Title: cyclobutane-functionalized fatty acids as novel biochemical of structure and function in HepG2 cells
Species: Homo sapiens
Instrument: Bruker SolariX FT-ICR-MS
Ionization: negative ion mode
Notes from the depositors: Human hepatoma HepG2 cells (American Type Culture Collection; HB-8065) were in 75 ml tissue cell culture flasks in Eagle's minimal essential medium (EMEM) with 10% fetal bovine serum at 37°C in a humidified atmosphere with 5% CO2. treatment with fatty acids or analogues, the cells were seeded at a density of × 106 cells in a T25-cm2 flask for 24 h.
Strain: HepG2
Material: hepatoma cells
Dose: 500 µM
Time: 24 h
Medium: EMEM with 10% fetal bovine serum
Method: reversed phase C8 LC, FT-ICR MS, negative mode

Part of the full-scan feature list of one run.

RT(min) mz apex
26.80 256.194 2.8e5
26.80 1046.699 2.0e5
26.82 828.634 5.6e5
26.82 776.496 3.6e5
26.85 750.511 1.7e6
26.85 778.531 1.3e6
26.85 1020.685 8.9e5
26.85 652.575 2.2e5
26.85 776.563 1.9e5
26.85 1483.002 1.7e5
26.86 258.858 6.7e5
26.89 803.523 2.2e5
26.91 777.510 4.0e5
26.91 840.553 2.7e5
26.91 776.486 2.1e5
26.92 777.547 3.7e5
26.92 1560.036 1.9e5
26.92 1562.047 1.5e5
26.94 802.539 5.4e6
26.96 858.641 4.3e5
26.96 919.696 2.1e5
26.96 669.553 1.9e5
26.98 256.194 4.9e5
26.99 731.525 2.7e5
27.01 795.553 4.7e5
27.01 1535.033 3.8e5
27.01 844.508 3.2e5
27.02 1508.011 4.5e5
27.02 1004.691 3.8e5
27.04 1526.041 5.0e5
27.05 794.550 1.1e6
27.05 837.522 1.9e5
27.05 1424.097 1.8e5
27.07 692.604 3.2e6
27.07 1528.048 2.9e5
27.07 1196.740 2.6e5
27.07 230.881 1.8e5
27.07 769.567 1.7e5
27.08 1538.040 4.9e5
27.08 802.508 1.8e5
27.08 1416.109 1.8e5
27.10 768.535 1.2e7
27.10 1500.019 7.5e5
27.10 256.194 7.2e5
27.10 836.519 3.3e5
27.10 709.594 2.0e5
27.10 1552.054 1.6e5
27.11 842.649 2.6e5
27.11 384.285 1.7e5
27.11 1503.030 1.6e5
27.13 666.590 1.1e6
27.13 804.541 5.9e5
27.13 1529.055 1.6e5
27.14 1034.699 1.7e6
27.14 756.536 5.8e5
27.14 769.511 2.0e5
27.16 730.522 5.8e5
27.16 1527.044 5.6e5
27.16 793.514 2.7e5
27.16 831.527 1.7e5
27.17 808.402 6.2e5
27.22 757.539 2.7e5
27.23 872.658 8.2e5
27.23 844.583 1.9e5
27.26 820.563 5.7e5
27.28 873.661 4.2e5
27.28 706.619 2.8e5
27.29 818.569 2.6e5
27.29 794.517 1.5e5
27.31 1018.706 5.2e5
27.31 752.517 2.4e5
27.32 1537.044 1.5e5
27.35 870.523 2.0e5
27.35 845.512 1.9e5
27.38 802.558 3.9e5
27.41 258.858 5.6e5
27.43 829.556 6.5e5
27.43 680.605 6.0e5
27.43 856.664 5.1e5
27.47 719.509 1.6e5
27.52 857.651 3.6e5
27.52 749.563 2.4e5
27.55 828.553 1.4e6
27.59 258.858 4.5e5
27.64 239.521 6.2e5
27.67 836.432 6.1e5
27.68 239.521 7.2e5
27.70 694.620 1.4e6
27.71 258.858 3.9e5
27.76 1479.037 2.2e5
27.77 718.494 5.5e5
27.77 1452.021 3.7e5
27.77 718.485 3.5e5
27.77 787.509 2.1e5
27.79 718.477 2.1e5
27.80 1464.031 5.5e5
27.80 1490.037 2.8e5
27.82 1451.018 7.0e5
27.82 718.572 1.6e5
27.83 770.551 1.6e6
27.83 1438.012 9.8e5
27.83 718.498 7.0e5
27.83 719.510 6.7e5
27.83 719.542 6.6e5
27.83 1502.037 2.7e5
27.85 239.521 1.3e6
27.85 719.492 1.8e5
27.86 744.536 5.9e6
27.86 1465.034 6.1e5
27.87 718.522 2.1e7
27.87 1450.014 8.3e5
27.87 786.506 4.0e5
27.87 248.194 3.1e5
27.87 359.277 3.1e5
27.87 781.515 2.6e5
27.87 752.541 2.2e5
27.87 359.265 1.7e5
27.89 1441.020 1.9e5
27.90 1476.027 6.5e5
27.90 745.523 2.0e5
27.90 719.493 1.8e5
27.92 718.564 2.3e5
27.92 797.569 1.6e5
27.96 239.521 1.3e6
27.96 796.565 3.4e5
28.02 854.567 2.0e5
28.04 788.524 1.6e5
28.13 864.461 4.7e5
28.19 778.555 3.7e5
28.23 949.720 1.5e5
28.31 904.697 1.6e5
28.49 887.708 7.2e6
28.49 295.924 4.1e5
28.67 901.722 6.7e5
28.67 876.712 4.9e5
28.68 927.736 2.5e5
28.68 849.695 2.5e5
28.71 875.709 7.7e5
28.71 877.715 1.8e5
28.74 804.558 1.7e5
28.77 750.510 3.8e5
28.80 857.650 1.6e5
28.80 742.521 1.5e5
28.83 751.514 1.6e5
28.94 929.752 1.1e6
28.96 955.767 1.9e5
28.98 930.755 6.2e5
29.01 903.738 1.4e6
29.03 877.724 6.1e5
29.25 957.782 4.1e5
29.28 931.768 5.8e5
29.29 906.757 2.0e5
29.34 905.754 3.2e5
29.52 959.797 1.7e5
29.62 776.543 1.6e5
29.68 804.559 1.7e5
29.73 1211.951 2.1e5
29.74 751.513 2.4e5
29.86 777.528 9.4e5
29.86 1004.607 1.6e5
29.92 802.539 1.5e6
29.94 776.543 1.5e5
29.99 750.510 3.9e5
30.05 776.525 2.0e6
30.10 804.542 2.1e5
30.13 747.546 1.5e5
30.26 778.531 3.0e5
30.32 827.081 1.7e5
30.41 671.067 1.7e5
30.71 804.558 1.8e5
30.80 772.566 1.6e5
30.91 671.067 1.5e5
31.68 830.557 1.5e5
31.76 793.514 2.4e5
32.00 803.542 7.9e5
32.12 827.081 1.6e5
32.43 858.654 1.7e5
32.58 804.559 1.7e5
32.65 671.067 1.6e5
33.00 858.654 1.6e5
33.10 819.528 1.9e5
33.27 827.081 1.7e5
33.94 830.557 1.5e5
34.03 804.559 1.7e5
34.12 671.067 1.5e5
34.16 749.563 2.0e5
34.97 749.563 2.0e5
35.16 858.653 1.8e5
35.50 804.559 1.6e5
36.01 830.557 1.6e5
36.34 804.558 1.7e5
36.55 749.563 1.6e5
36.55 671.067 1.6e5
36.69 804.542 1.8e5
37.28 858.654 1.6e5
37.72 1421.879 2.4e5
37.76 1422.883 1.9e5
37.79 870.522 1.6e5
37.84 1448.895 1.5e5
37.93 1397.871 1.5e5
38.06 1395.865 2.8e5
38.33 778.530 1.8e5
38.42 1396.868 2.5e5
38.48 870.522 1.7e5
38.54 1370.858 2.8e5
38.57 804.542 1.8e5
38.77 1369.854 2.9e5
38.83 804.558 1.8e5
39.08 858.654 1.7e5
39.13 1343.841 1.6e5
39.26 819.527 1.6e5
39.63 1370.859 1.7e5
39.95 858.654 1.6e5
40.02 807.573 1.7e5
40.26 830.557 1.7e5
40.29 1449.908 3.0e5
40.32 981.097 1.8e5
40.34 1450.912 2.6e5
40.41 750.511 1.6e5
40.56 1423.895 5.1e5
40.57 1425.901 2.4e5
40.69 1424.898 4.4e5
40.75 1398.885 5.8e5
40.77 1451.916 1.8e5
41.14 858.598 1.5e5
41.17 1397.881 6.7e5
41.19 1399.888 3.1e5
41.34 1372.873 4.4e5
41.52 1371.870 4.6e5
41.59 1373.876 2.1e5
41.76 896.536 1.6e5
41.76 750.510 1.5e5
42.13 981.097 1.6e5
42.44 855.570 2.5e5
42.61 1452.926 1.6e5
42.65 804.557 1.5e5
42.73 1373.876 1.7e5
42.79 749.563 1.6e5
42.88 1452.930 1.6e5
42.91 858.654 1.5e5
43.18 830.557 1.8e5
43.33 827.082 1.7e5
43.91 804.557 1.7e5
43.92 1453.932 1.6e5
43.94 833.588 1.9e5
44.07 1451.925 3.5e5
44.22 858.598 1.8e5
44.30 1425.910 7.7e5
44.30 1453.932 1.6e5
44.33 1427.916 3.2e5
44.39 1426.913 5.5e5
44.58 1453.932 1.7e5
44.82 1400.901 6.0e5
44.91 1453.931 1.5e5
45.00 1399.897 6.2e5
45.03 1401.904 3.0e5
45.43 749.562 1.6e5
45.48 981.097 1.7e5
45.49 459.196 1.6e5
45.94 804.557 1.6e5
46.24 830.557 1.5e5
46.41 804.556 1.6e5
47.88 1426.911 1.6e5
48.27 1425.909 1.8e5
48.99 874.554 1.5e5
49.02 1453.941 1.8e5
49.20 1454.943 2.2e5
49.60 808.576 1.6e5
49.66 1453.940 2.3e5
50.29 808.576 1.6e5
50.93 1454.943 2.1e5
50.96 1429.931 1.8e5
51.03 1427.924 4.9e5
51.15 1401.913 1.9e5
51.17 803.542 4.3e5
51.17 875.557 2.6e5
51.18 870.523 1.9e5
51.20 855.570 3.9e5
51.20 897.540 1.9e5
51.26 802.539 7.6e5
51.26 856.572 1.6e5
51.27 829.556 9.7e5
51.27 874.554 3.9e5
51.27 859.602 2.7e5
51.27 896.536 2.3e5
51.29 854.567 8.0e5
51.30 776.525 6.6e5
51.33 828.553 1.8e6
51.33 880.581 1.5e5
51.35 858.598 5.2e5
51.36 857.651 4.6e5
51.36 964.520 1.6e5
51.38 832.585 1.0e6
51.38 828.532 1.8e5
51.39 844.508 1.6e5
51.39 750.510 1.5e5
51.41 806.570 2.6e6
51.42 858.654 2.6e5
51.45 831.637 2.1e5
51.45 806.590 2.0e5
51.47 942.537 1.7e5
51.50 827.082 2.3e5
51.51 268.874 1.5e5
51.53 790.540 6.6e5
51.53 816.554 4.6e5
51.53 803.607 2.0e5
51.54 808.577 4.0e5
51.54 805.558 3.6e5
51.54 806.551 2.5e5
51.56 981.097 1.6e5
51.57 749.563 1.7e5
51.59 804.555 6.3e5
51.60 791.543 3.6e5
51.65 830.570 5.1e5
56.35 981.097 1.6e5
57.45 981.097 1.5e5
